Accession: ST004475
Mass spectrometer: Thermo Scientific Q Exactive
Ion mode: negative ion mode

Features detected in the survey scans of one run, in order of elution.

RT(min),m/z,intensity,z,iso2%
10.15,259.022,6.1e4,-,-
10.17,140.963,1.9e5,-,-
10.17,78.936,1.1e5,-,-
10.17,167.973,3.9e4,-,-
10.18,96.939,2.5e5,-,-
10.18,190.936,6.3e4,-,-
10.18,132.086,5.4e4,-,-
10.18,241.960,4.9e4,-,-
10.18,83.001,4.3e4,-,-
10.20,240.977,5.0e4,-,-
10.20,504.943,3.6e4,-,-
10.21,97.000,2.4e5,-,-
10.21,141.071,1.9e5,-,-
10.21,402.995,1.7e5,1,-
10.21,191.104,5.9e4,-,-
10.21,83.049,4.4e4,-,-
10.21,168.113,3.8e4,-,-
10.24,156.999,7.8e4,-,-
10.24,105.955,3.6e4,-,-
10.26,96.939,2.3e5,-,-
10.27,215.092,7.4e4,-,-
10.27,161.082,3.3e4,-,-
10.29,156.999,8.5e4,-,-
10.32,140.963,1.6e5,-,-
10.34,96.939,1.9e5,-,-
10.34,156.998,8.5e4,-,-
10.35,179.038,1.7e5,-,-
10.35,105.955,3.3e4,-,-
10.37,194.030,2.4e5,-,-
10.37,97.000,1.8e5,-,-
10.38,104.021,4.8e4,-,-
10.41,96.939,1.7e5,-,-
10.41,190.935,4.0e4,-,-
10.42,140.963,1.9e5,-,-
10.44,652.171,3.9e4,-,-
10.45,156.999,7.8e4,-,-
10.45,217.108,3.2e4,-,-
10.46,141.070,1.6e5,-,-
10.47,97.000,1.6e5,-,-
10.49,96.960,2.4e5,-,-
10.49,78.937,5.3e4,-,-
10.49,83.001,4.0e4,-,-
10.53,306.067,4.8e4,-,-
10.54,140.963,1.8e5,-,-
10.55,141.071,1.9e5,-,-
10.55,97.000,1.4e5,-,-
10.56,667.064,3.0e5,1,43
10.56,179.038,1.9e5,-,-
10.56,334.026,1.2e5,2,-
10.56,105.955,3.8e4,-,-
10.56,136.863,3.3e4,-,-
10.57,333.029,2.4e5,2,-
10.57,633.127,6.3e4,1,-
10.57,764.050,3.3e4,-,-
10.60,744.073,3.4e4,-,-
10.62,388.541,3.6e4,-,-
10.64,156.999,8.5e4,-,-
10.64,115.004,4.7e4,-,-
10.65,96.960,2.0e5,-,-
10.65,140.963,1.7e5,-,-
10.66,306.040,4.3e4,-,-
10.67,481.977,9.0e4,-,-
10.67,402.011,3.9e4,-,-
10.68,97.000,1.1e5,-,-
10.69,114.020,5.0e4,-,-
10.70,141.071,1.6e5,-,-
10.70,96.939,1.1e5,-,-
10.70,78.937,3.6e4,-,-
10.70,105.955,3.5e4,-,-
10.70,83.001,3.4e4,-,-
10.74,423.030,9.2e4,1,-
10.74,195.906,6.2e4,-,-
10.75,156.999,9.4e4,-,-
10.75,129.077,3.7e4,-,-
10.76,141.070,1.9e5,-,-
10.77,115.004,3.9e4,-,-
10.79,179.038,1.8e5,-,-
10.83,140.963,1.9e5,-,-
10.84,105.017,9.3e4,-,-
10.87,156.999,8.6e4,-,-
10.88,298.932,5.4e4,-,-
10.90,140.964,1.8e5,-,-
10.92,97.000,9.7e4,-,-
10.92,78.981,3.5e4,-,-
10.93,141.070,1.9e5,-,-
10.97,179.038,1.8e5,-,-
10.97,156.999,8.6e4,-,-
10.97,521.983,5.7e4,-,-
10.99,98.974,5.2e4,-,-
11.00,156.999,8.4e4,-,-
11.00,97.001,7.6e4,-,-
11.00,442.017,4.8e4,-,-
11.04,141.071,1.9e5,-,-
11.05,105.955,3.1e4,-,-
11.09,83.001,3.9e4,-,-
11.11,535.084,1.4e5,2,-
11.11,97.000,7.5e4,-,-
11.14,140.964,1.8e5,-,-
11.14,96.939,7.7e4,-,-
11.14,83.001,4.4e4,-,-
11.15,156.998,9.1e4,-,-
11.17,179.038,1.8e5,-,-
11.20,156.998,8.3e4,-,-
11.21,83.050,3.6e4,-,-
11.27,141.071,1.8e5,-,-
11.27,227.101,9.0e4,-,-
11.27,156.998,8.9e4,-,-
11.28,97.000,6.6e4,-,-
11.28,217.108,3.4e4,-,-
11.29,265.057,4.3e4,-,-
11.34,179.038,1.8e5,-,-
11.36,96.939,5.7e4,-,-
11.36,83.001,3.6e4,-,-
11.36,217.108,3.3e4,-,-
11.38,155.874,3.7e4,-,-
11.40,156.998,8.5e4,-,-
11.44,140.963,1.7e5,-,-
11.50,141.070,1.6e5,-,-
11.51,98.974,3.6e4,-,-
11.53,156.999,8.3e4,-,-
11.56,97.001,5.4e4,-,-
11.57,156.998,9.2e4,-,-
11.58,141.071,1.7e5,-,-
11.58,105.955,3.3e4,-,-
11.59,193.026,3.1e4,-,-
11.63,96.939,5.8e4,-,-
11.63,83.001,4.1e4,-,-
11.64,140.963,1.7e5,-,-
11.69,141.070,1.7e5,-,-
11.72,179.038,1.9e5,-,-
11.72,156.999,8.8e4,-,-
11.74,140.963,1.7e5,-,-
11.74,98.974,3.2e4,-,-
11.76,141.070,1.7e5,-,-
11.78,105.955,3.2e4,-,-
11.79,97.001,5.0e4,-,-
11.82,140.963,1.7e5,-,-
11.82,96.939,5.4e4,-,-
11.82,83.001,4.3e4,-,-
11.85,141.070,1.8e5,-,-
11.87,156.999,8.7e4,-,-
11.87,105.955,3.2e4,-,-
11.91,179.038,1.9e5,-,-
11.92,140.964,1.7e5,-,-
11.96,156.998,8.4e4,-,-
12.00,97.000,4.9e4,-,-
12.07,156.998,8.5e4,-,-
12.10,179.038,1.9e5,-,-
12.13,141.070,1.7e5,-,-
12.17,156.998,8.4e4,-,-
12.24,83.050,3.8e4,-,-
12.25,156.998,7.8e4,-,-
12.29,105.955,3.4e4,-,-
12.32,156.998,8.1e4,-,-
12.33,180.924,4.2e4,-,-
12.36,291.145,3.5e4,-,-
12.37,140.963,1.5e5,-,-
12.39,156.998,8.5e4,-,-
12.42,277.129,5.6e4,-,-
12.43,140.963,1.9e5,-,-
12.44,141.070,1.8e5,-,-
12.44,96.939,5.4e4,-,-
12.44,83.001,4.4e4,-,-
12.46,97.000,5.4e4,-,-
12.46,83.049,4.5e4,-,-
12.47,141.071,1.9e5,-,-
12.47,140.964,1.5e5,-,-
12.47,156.999,8.3e4,-,-
12.47,289.129,3.7e4,-,-
12.47,105.955,3.6e4,-,-
12.49,177.077,4.0e4,-,-
12.52,141.070,1.6e5,-,-
12.53,140.963,2.1e5,-,-
12.53,143.991,6.4e4,-,-
12.53,127.997,6.0e4,-,-
12.53,96.939,5.8e4,-,-
12.53,83.001,4.8e4,-,-
12.54,282.958,9.2e4,-,-
12.54,246.981,6.4e4,-,-
12.54,86.025,4.4e4,-,-
12.54,120.987,3.3e4,-,-
12.54,118.051,3.3e4,-,-
12.56,140.964,1.6e5,-,-
12.56,233.103,5.0e4,-,-
12.56,105.955,3.9e4,-,-
12.56,203.092,3.6e4,-,-
12.59,141.071,2.0e5,-,-
12.59,202.026,5.9e4,-,-
12.59,83.049,4.3e4,-,-
12.61,260.976,9.1e4,-,-
12.61,299.006,4.1e4,-,-
12.62,141.070,1.6e5,-,-
12.62,217.108,3.5e4,-,-
12.63,140.963,2.0e5,-,-
12.63,96.939,5.3e4,-,-
12.64,218.006,9.2e4,-,-
12.66,223.020,1.7e5,-,-
12.67,140.964,1.9e5,-,-
12.67,203.023,5.9e4,-,-
12.67,83.001,3.8e4,-,-
12.68,96.939,5.2e4,-,-
12.69,105.955,4.1e4,-,-
12.70,146.966,3.5e5,-,-
12.70,134.865,3.2e5,-,-
12.70,136.863,1.8e5,-,-
12.70,116.973,1.5e5,-,-
12.70,97.000,5.9e4,-,-
12.70,145.014,3.6e4,-,-
12.71,156.999,9.1e4,-,-
12.72,224.803,4.1e4,-,-
12.75,143.916,1.1e5,-,-
12.75,204.971,5.6e4,-,-
12.75,105.955,3.9e4,-,-
12.76,140.963,2.0e5,-,-
12.77,99.926,1.6e5,-,-
12.77,131.035,9.3e4,-,-
12.77,83.001,4.1e4,-,-
12.79,189.077,3.9e4,-,-
12.80,174.992,1.8e5,-,-
12.80,205.072,6.1e4,-,-
12.82,132.982,3.8e4,-,-
12.83,161.046,1.1e5,-,-
12.83,115.004,6.9e4,-,-
12.84,191.056,6.8e4,-,-
12.87,177.040,5.2e4,-,-
12.88,103.004,3.1e5,-,-
12.88,115.004,7.0e4,-,-
12.88,83.001,3.4e4,-,-
12.89,203.056,5.3e4,-,-
12.90,306.077,3.1e4,-,-
12.92,96.976,1.1e5,-,-
12.93,98.972,4.9e4,-,-
12.94,189.040,5.7e4,-,-
12.94,163.025,3.3e4,-,-
12.95,175.025,6.0e4,-,-
12.95,240.871,3.4e4,-,-
12.97,205.035,3.9e4,-,-
12.98,303.233,3.8e4,-,-
12.99,196.976,5.8e4,-,-
12.99,155.063,3.8e4,-,-
12.99,121.072,3.2e4,-,-
13.02,194.030,2.0e5,-,-
13.02,83.001,3.5e4,-,-
13.02,154.941,3.4e4,-,-
13.03,158.939,2.2e5,-,-
13.03,96.939,9.0e4,-,-
13.03,159.939,4.3e4,-,-
13.03,114.020,4.1e4,-,-
13.04,141.071,1.4e5,-,-
13.04,236.953,6.9e4,-,-
13.04,173.009,4.1e4,-,-
13.05,111.009,3.0e5,-,-
13.05,195.906,1.9e5,-,-
13.05,117.929,9.5e4,-,-
13.05,196.895,9.2e4,-,-
13.05,192.911,6.3e4,-,-
13.05,115.921,4.8e4,-,-
13.05,114.934,4.4e4,-,-
13.05,78.981,3.5e4,-,-
13.06,294.993,1.6e5,-,-
13.06,505.988,7.4e4,-,-
13.07,174.947,3.3e5,-,-
13.08,114.020,4.0e4,-,-
13.08,293.997,3.6e4,-,-
13.08,190.935,3.5e4,-,-
13.09,98.974,6.1e4,-,-
13.10,176.936,1.1e5,-,-
13.10,336.887,4.4e4,-,-
13.11,194.946,2.3e5,-,-
13.11,97.000,9.7e4,-,-
13.11,159.965,7.1e4,-,-
13.12,299.202,6.4e4,-,-
13.13,140.963,1.5e5,-,-
13.13,96.939,9.7e4,-,-
13.13,154.940,4.0e4,-,-
13.13,78.936,3.4e4,-,-
13.14,314.905,4.6e4,-,-
13.16,254.913,3.4e4,-,-
13.18,97.000,9.1e4,-,-
13.18,78.981,3.3e4,-,-
13.20,140.963,1.4e5,-,-
13.20,156.999,1.1e5,-,-
13.21,96.939,8.0e4,-,-
13.24,141.071,1.5e5,-,-
13.24,155.064,3.9e4,-,-
13.31,171.139,1.2e5,-,-
13.32,140.964,1.5e5,-,-
13.33,154.940,4.0e4,-,-
13.34,269.212,1.3e5,-,-
13.34,124.052,9.7e4,-,-
13.34,213.150,9.5e4,-,-
13.34,255.197,7.9e4,-,-
13.34,297.243,7.9e4,-,-
13.34,271.228,5.2e4,-,-
13.34,144.067,4.5e4,-,-
13.36,97.000,7.3e4,-,-
13.38,83.049,3.5e4,-,-
13.41,156.999,1.2e5,-,-
13.44,179.038,2.2e5,-,-
13.44,96.939,6.1e4,-,-
13.44,83.001,3.8e4,-,-
13.49,140.963,1.1e5,-,-
13.50,98.974,3.4e4,-,-
13.54,154.941,3.8e4,-,-
13.54,83.001,3.3e4,-,-
13.57,97.000,5.6e4,-,-
13.58,141.071,1.6e5,-,-
13.60,156.998,1.1e5,-,-
13.62,199.170,1.3e5,-,-
13.63,140.963,1.3e5,-,-
13.66,155.064,4.2e4,-,-
13.67,129.092,6.6e4,-,-
13.68,115.077,1.4e5,-,-
13.71,97.000,5.2e4,-,-
13.71,155.064,3.7e4,-,-
13.72,96.939,5.3e4,-,-
13.73,154.940,4.0e4,-,-
13.73,83.001,3.5e4,-,-
13.75,157.123,1.9e5,-,-
13.75,141.070,1.5e5,-,-
13.75,101.061,9.1e4,-,-
13.75,140.962,6.2e4,-,-
13.76,143.108,1.5e5,-,-
13.82,156.998,1.3e5,-,-
13.84,141.071,1.2e5,-,-
13.86,154.940,4.1e4,-,-
13.91,117.056,2.9e5,-,-
13.91,293.176,2.4e5,1,-
13.91,116.035,2.3e5,-,-
13.91,140.963,1.7e5,-,-
13.91,269.212,1.4e5,-,-
13.91,105.017,1.3e5,-,-
13.91,130.051,1.2e5,-,-
13.91,124.052,1.1e5,-,-
13.91,92.034,1.0e5,-,-
13.91,213.150,9.3e4,-,-
13.91,144.067,8.9e4,-,-
13.91,90.028,8.6e4,-,-
13.91,100.004,8.4e4,-,-
13.91,158.082,7.8e4,-,-
13.91,297.243,7.5e4,-,-
13.91,118.051,7.4e4,-,-
13.91,299.202,6.1e4,-,-
13.91,271.228,5.6e4,-,-
13.91,83.001,5.5e4,-,-
13.91,221.155,4.2e4,-,-
13.91,255.197,4.2e4,-,-
13.91,88.998,3.9e4,-,-
13.91,352.213,3.6e4,-,-
13.93,179.038,2.3e5,-,-
13.95,97.000,4.7e4,-,-
13.96,141.070,1.5e5,-,-
14.01,156.998,1.3e5,-,-
14.01,96.939,4.6e4,-,-
14.01,154.940,3.9e4,-,-
14.01,83.001,3.7e4,-,-
14.05,97.000,4.2e4,-,-
14.06,155.063,4.2e4,-,-
14.07,141.071,1.5e5,-,-
14.08,155.064,3.8e4,-,-
14.10,96.939,4.6e4,-,-
14.10,83.001,3.4e4,-,-
14.14,116.035,2.9e5,-,-
14.14,117.056,2.9e5,-,-
14.14,130.051,1.7e5,-,-
14.14,120.035,1.7e5,-,-
14.14,112.041,1.3e5,-,-
14.14,141.070,1.3e5,-,-
14.14,124.052,1.3e5,-,-
14.14,92.034,1.2e5,-,-
14.14,144.067,1.1e5,-,-
14.14,158.082,1.1e5,-,-
14.14,145.087,8.7e4,-,-
14.14,269.212,8.5e4,-,-
14.14,118.051,7.8e4,-,-
14.14,99.009,7.2e4,-,-
14.14,127.015,6.6e4,-,-
14.14,72.993,6.2e4,-,-
14.14,172.098,6.2e4,-,-
14.14,153.017,4.9e4,-,-
14.14,99.047,4.5e4,-,-
14.14,173.118,4.5e4,-,-
14.14,116.973,4.2e4,-,-
14.14,255.197,3.8e4,-,-
14.14,165.078,3.6e4,-,-
14.14,112.999,3.6e4,-,-
14.14,102.020,3.4e4,-,-
14.15,140.963,1.7e5,-,-
14.15,130.061,1.5e5,-,-
14.15,83.001,5.5e4,-,-
14.15,271.228,5.2e4,-,-
14.15,96.939,4.5e4,-,-
14.19,156.998,1.3e5,-,-
14.19,154.940,3.8e4,-,-
14.24,154.940,4.2e4,-,-
14.29,155.064,3.1e4,-,-
14.30,141.071,1.1e5,-,-
14.31,140.963,1.5e5,-,-
14.38,97.000,4.3e4,-,-
14.40,140.964,8.9e4,-,-
